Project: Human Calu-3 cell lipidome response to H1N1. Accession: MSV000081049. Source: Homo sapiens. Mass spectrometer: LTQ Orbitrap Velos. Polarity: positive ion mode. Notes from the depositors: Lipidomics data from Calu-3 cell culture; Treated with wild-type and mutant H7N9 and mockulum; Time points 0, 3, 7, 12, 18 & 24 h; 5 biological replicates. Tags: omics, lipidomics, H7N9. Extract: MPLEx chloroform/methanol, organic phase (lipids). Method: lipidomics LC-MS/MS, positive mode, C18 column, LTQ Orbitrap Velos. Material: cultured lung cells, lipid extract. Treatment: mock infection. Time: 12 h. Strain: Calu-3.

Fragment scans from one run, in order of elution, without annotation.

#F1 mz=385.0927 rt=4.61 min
368.2993(132)|367.2072(1000)|357.2199(89)|
353.1687(87)|340.8863(180)|327.1780(211)|
299.9453(115)|273.1128(117)|255.2338(310)|
241.2086(106)

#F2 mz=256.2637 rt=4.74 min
239.1242(96)|238.1778(232)|159.0563(1000)|
131.1013(55)

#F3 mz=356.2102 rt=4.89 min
356.2095(1000)|286.1313(619)|274.1311(39)|
250.1546(607)|164.9202(27)|128.9532(35)

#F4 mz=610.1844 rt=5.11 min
418.9949(87)|415.0348(99)|400.9836(146)|
355.0698(1000)|299.0612(216)|285.0094(386)|
281.0509(142)|239.0950(123)|221.0841(347)|
149.0448(223)

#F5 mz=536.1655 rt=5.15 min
415.0367(472)|359.0282(154)|344.9762(209)|
341.0170(83)|299.0614(1000)|281.0510(694)|
223.0636(106)|221.0842(102)|167.0553(157)|
149.0448(518)

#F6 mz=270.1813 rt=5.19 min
253.1330(62)|252.1148(122)|238.2017(40)|
200.0519(1000)|188.0674(414)

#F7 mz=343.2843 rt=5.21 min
326.1632(278)|325.1469(687)|285.1248(161)|
283.2446(142)|243.0845(1000)|240.2385(700)|
231.1371(982)|213.0807(137)|193.1373(155)|
119.0734(358)

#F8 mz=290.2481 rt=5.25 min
273.0999(1000)|272.2290(388)|262.2077(448)|
254.2836(109)|244.1144(161)|231.9391(143)|
230.0084(218)|204.9975(110)|203.1441(99)|
149.0576(144)

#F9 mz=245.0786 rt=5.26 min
245.0785(1000)|227.1471(31)|227.1055(47)|
217.0411(241)|201.0476(52)|186.9122(30)|
174.8038(28)|128.9536(245)|111.0436(53)|
105.9000(26)

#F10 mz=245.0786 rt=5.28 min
227.0948(1000)|217.1088(274)|215.1830(134)|
213.1523(199)|203.0736(432)|187.1685(88)|
171.1631(145)|169.0610(83)|160.0721(103)|
133.0741(90)

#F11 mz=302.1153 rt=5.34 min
285.0912(1000)|284.1548(871)|279.8839(150)|
274.1040(122)|261.0778(95)|258.0884(119)|
256.8710(80)|242.0509(208)|239.1760(78)|
155.1978(77)

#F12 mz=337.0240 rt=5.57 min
320.1676(231)|319.2311(1000)|309.2299(148)|
307.1459(143)|305.2312(186)|301.1986(173)|
291.1197(146)|255.0767(194)|239.0987(180)|
162.9329(235)

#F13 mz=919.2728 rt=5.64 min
910.2496(599)|901.3192(390)|900.3242(172)|
879.6846(189)|875.2117(192)|834.1248(336)|
832.6328(234)|831.6974(915)|761.6941(187)|
471.1471(1000)

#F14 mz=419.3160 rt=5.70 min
402.1502(114)|401.1526(159)|359.0435(49)|
297.1643(44)|293.1431(463)|275.1162(1000)|
148.9274(103)|127.0719(457)

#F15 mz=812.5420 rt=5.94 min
812.5470(247)|794.8784(62)|725.5094(1000)|
714.6715(372)|714.0668(74)|645.8494(55)|
627.5458(490)|605.6337(706)|454.2314(50)|
207.9070(794)

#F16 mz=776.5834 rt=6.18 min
759.4832(156)|758.5378(303)|736.0620(123)|
713.9178(142)|694.8370(102)|678.6620(447)|
647.2041(219)|591.5368(1000)|535.4285(98)|
533.9985(133)

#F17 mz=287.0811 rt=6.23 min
269.2064(238)|243.1412(51)|227.0322(48)|
177.0262(1000)

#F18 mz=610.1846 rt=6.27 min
418.9943(61)|415.0363(84)|400.9846(95)|
355.0699(1000)|299.0612(165)|285.0094(295)|
281.0505(144)|239.0946(120)|221.0841(276)|
149.0449(152)

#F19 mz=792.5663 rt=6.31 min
775.4513(178)|774.3837(108)|732.4109(91)|
705.5139(355)|694.7283(262)|688.1323(98)|
655.9764(123)|652.4675(96)|607.7071(1000)|
606.6417(259)

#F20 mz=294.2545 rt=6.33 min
277.2562(188)|276.1817(274)|262.0719(50)|
224.0787(1000)|212.1318(89)|195.1746(108)|
154.1184(130)|142.1324(86)

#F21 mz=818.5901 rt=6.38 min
818.5820(394)|800.6553(232)|774.7167(51)|
760.3398(58)|733.2108(137)|731.6544(302)|
720.6003(252)|633.7260(1000)|615.8022(75)|
502.3345(58)

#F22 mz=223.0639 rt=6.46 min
223.0636(1000)|209.0113(227)|207.0320(247)|
205.1585(29)|205.1011(21)|165.1273(17)|
164.9574(30)|145.0648(38)|105.0336(412)

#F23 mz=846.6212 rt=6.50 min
830.5497(69)|828.6517(226)|811.1836(67)|
804.1415(51)|759.6707(130)|748.7841(65)|
661.7631(1000)|605.7504(72)|564.2549(139)|
562.2660(68)

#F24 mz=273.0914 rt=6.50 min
273.0909(1000)|255.1732(147)|244.9977(95)|
227.1792(38)|212.2007(161)|201.0467(184)|
170.0023(53)|161.0360(57)|147.0201(37)|
116.9683(105)

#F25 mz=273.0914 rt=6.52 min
255.0775(1000)|245.2155(187)|241.2350(86)|
227.1208(88)|217.2169(63)|215.1437(112)|
213.1624(228)|203.0841(80)|187.2300(53)|
161.1545(114)

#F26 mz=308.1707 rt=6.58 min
290.1730(119)|267.0917(65)|266.9894(645)|
249.0827(61)|247.0728(369)|238.1541(80)|
238.0799(1000)|224.9793(330)|168.0773(67)|
105.0337(104)

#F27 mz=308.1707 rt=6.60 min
291.1922(54)|290.1203(150)|266.9130(168)|
248.0747(40)|247.0295(1000)|238.0749(237)

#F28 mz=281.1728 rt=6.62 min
264.2160(49)|263.1577(1000)|253.1716(192)|
249.2027(73)|245.2032(120)|235.1390(90)|
223.1221(56)|221.0458(49)|182.1643(82)|
171.1654(54)

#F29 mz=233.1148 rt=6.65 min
216.1216(474)|215.1441(1000)|205.2279(208)|
191.2121(142)|189.0829(97)|177.1994(138)|
175.0845(270)|171.1136(70)|163.1592(203)|
161.0469(89)

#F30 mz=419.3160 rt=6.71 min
402.1947(482)|401.2124(197)|375.0454(41)|
361.2266(73)|359.0288(53)|334.0915(40)|
293.1763(347)|275.0985(1000)|148.9992(88)|
127.0204(458)

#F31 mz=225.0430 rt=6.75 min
209.0150(625)|208.1251(75)|207.0970(1000)|
189.2046(136)|179.2053(96)|169.1408(59)|
165.1294(61)|153.1367(207)|105.0466(96)|
81.0791(157)

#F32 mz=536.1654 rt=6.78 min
415.0353(175)|359.0280(181)|344.9762(408)|
299.0614(1000)|281.0509(764)|225.0426(110)|
223.0636(94)|221.0842(108)|167.0552(175)|
149.0448(716)

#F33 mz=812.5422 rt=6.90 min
794.4414(98)|725.5845(891)|714.6490(556)|
656.5310(66)|627.5846(588)|605.5658(952)|
454.2549(86)|207.9088(1000)

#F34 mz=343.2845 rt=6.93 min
326.9851(166)|303.1560(218)|287.0670(298)|
285.0916(133)|240.2326(648)|230.9704(151)|
175.1119(166)|143.0090(155)|138.9929(245)|
105.0336(1000)

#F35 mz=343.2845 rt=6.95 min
326.2914(87)|325.1448(1000)|299.0581(111)|
287.0454(227)|283.1331(193)|243.1457(489)|
240.3014(191)|231.1917(394)|221.0800(91)|
119.0847(105)

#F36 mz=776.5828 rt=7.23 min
767.4493(71)|750.1786(54)|748.7942(81)|
705.4518(69)|691.9880(53)|678.7180(126)|
647.2213(182)|617.9370(64)|614.9922(54)|
591.6085(1000)

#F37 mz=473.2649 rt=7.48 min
464.8121(388)|456.2239(910)|455.0064(1000)|
437.1448(214)|430.1595(302)|417.2617(277)|
415.0535(360)|389.0282(211)|388.1412(274)|
284.9166(211)

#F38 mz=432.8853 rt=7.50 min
415.2397(72)|377.0838(126)|322.9037(756)|
320.9157(1000)|318.8757(110)|279.0862(52)|
210.8805(97)|208.9998(67)

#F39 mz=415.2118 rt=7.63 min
398.1695(47)|397.2558(193)|295.0524(351)|
293.1739(47)|279.1458(130)|277.0992(102)|
247.1008(46)|133.0061(49)|126.9452(54)|
119.0182(1000)

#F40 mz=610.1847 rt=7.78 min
418.9947(74)|415.0362(98)|400.9839(98)|
355.0699(1000)|299.0613(189)|285.0095(276)|
281.0511(146)|239.0944(152)|221.0840(261)|
149.0446(159)

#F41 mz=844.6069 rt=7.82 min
826.4391(128)|810.4282(45)|758.7073(69)|
757.4530(195)|659.6816(1000)

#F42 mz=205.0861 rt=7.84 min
203.1536(99)|200.0228(131)|188.1373(371)|
177.2199(97)|164.0043(510)|163.0901(244)|
159.1143(117)|149.0607(1000)|147.0864(310)|
145.1274(69)

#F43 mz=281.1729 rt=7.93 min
263.1066(1000)|245.2752(221)|239.1416(54)|
222.9330(50)|219.1213(52)|207.1359(61)|
203.1654(71)|183.0736(45)|169.0828(72)|
135.0636(67)

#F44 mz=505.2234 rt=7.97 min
488.3849(518)|487.3274(1000)|470.3001(255)|
460.9290(403)|449.3152(360)|447.2307(407)|
445.9451(218)|444.9127(313)|419.9052(262)|
299.0917(199)

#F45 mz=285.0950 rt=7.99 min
268.9822(223)|268.0699(282)|267.1328(735)|
249.3099(96)|243.3081(261)|239.1784(1000)|
229.1936(128)|225.0534(315)|223.0062(231)|
211.2675(289)

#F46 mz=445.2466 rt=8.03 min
436.8300(717)|430.3694(218)|429.0003(933)|
428.1854(215)|427.2932(1000)|410.3095(178)|
409.2421(226)|401.0568(215)|389.2473(205)|
385.0111(225)

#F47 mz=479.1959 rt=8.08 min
449.1950(44)|423.1611(1000)|369.2313(213)

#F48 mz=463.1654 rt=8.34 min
463.1628(272)|407.1021(1000)|351.0393(314)|
275.0080(356)|179.0467(108)|147.1168(41)

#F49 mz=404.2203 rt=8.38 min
387.1865(1000)|386.0854(644)|377.2774(175)|
359.6721(471)|343.9597(166)|314.1191(126)|
285.1439(115)|284.2222(199)|242.9408(161)|
147.1367(163)

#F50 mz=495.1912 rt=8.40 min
439.1667(1000)|369.1941(150)

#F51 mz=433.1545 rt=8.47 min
433.1539(1000)|377.0915(98)|321.0286(46)|
320.9194(42)|244.9973(100)|210.9499(273)|
208.9530(199)|147.1168(41)|98.9843(910)

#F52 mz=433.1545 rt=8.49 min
377.0704(226)|322.8861(774)|320.8872(1000)|
318.9652(125)|279.0858(82)|210.8822(114)|
208.9239(92)

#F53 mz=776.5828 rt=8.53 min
759.4944(105)|758.4462(211)|733.1962(115)|
714.3132(83)|711.9591(78)|691.3450(82)|
678.6848(121)|628.5397(65)|591.6252(1000)|
363.2590(55)

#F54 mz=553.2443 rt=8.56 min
544.8328(128)|536.1155(185)|535.2255(331)|
517.2645(91)|509.8744(74)|508.8544(144)|
497.3553(93)|495.1029(1000)|468.9931(113)|
455.9617(68)

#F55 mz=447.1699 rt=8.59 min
447.1690(297)|391.1069(1000)|335.0436(104)|
259.0132(48)

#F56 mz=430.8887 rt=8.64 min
413.3510(42)|412.3578(103)|320.8793(1000)|
318.9187(464)|210.9968(46)|208.9111(85)

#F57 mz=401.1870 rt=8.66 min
392.7544(146)|384.2449(108)|383.2500(795)|
365.3023(133)|356.9315(150)|343.1786(105)|
327.1343(72)|301.1375(1000)|300.1642(372)|
299.1338(270)

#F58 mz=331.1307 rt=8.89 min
313.1342(151)|275.0115(1000)|273.1521(75)|
271.2252(104)|254.9929(151)|253.0764(269)|
230.9703(292)|226.9690(65)|203.2126(114)|
174.9624(488)

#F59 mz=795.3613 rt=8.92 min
777.8285(123)|777.0040(140)|772.2720(149)|
737.6429(88)|736.1558(109)|732.3828(84)|
710.3757(183)|697.5063(226)|549.7713(128)|
409.1790(1000)

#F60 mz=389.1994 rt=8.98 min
372.1939(199)|371.1302(333)|344.3406(109)|
333.1328(1000)|332.0978(212)|329.0335(74)|
326.2013(155)|298.1006(187)|222.0217(636)|
221.1179(304)
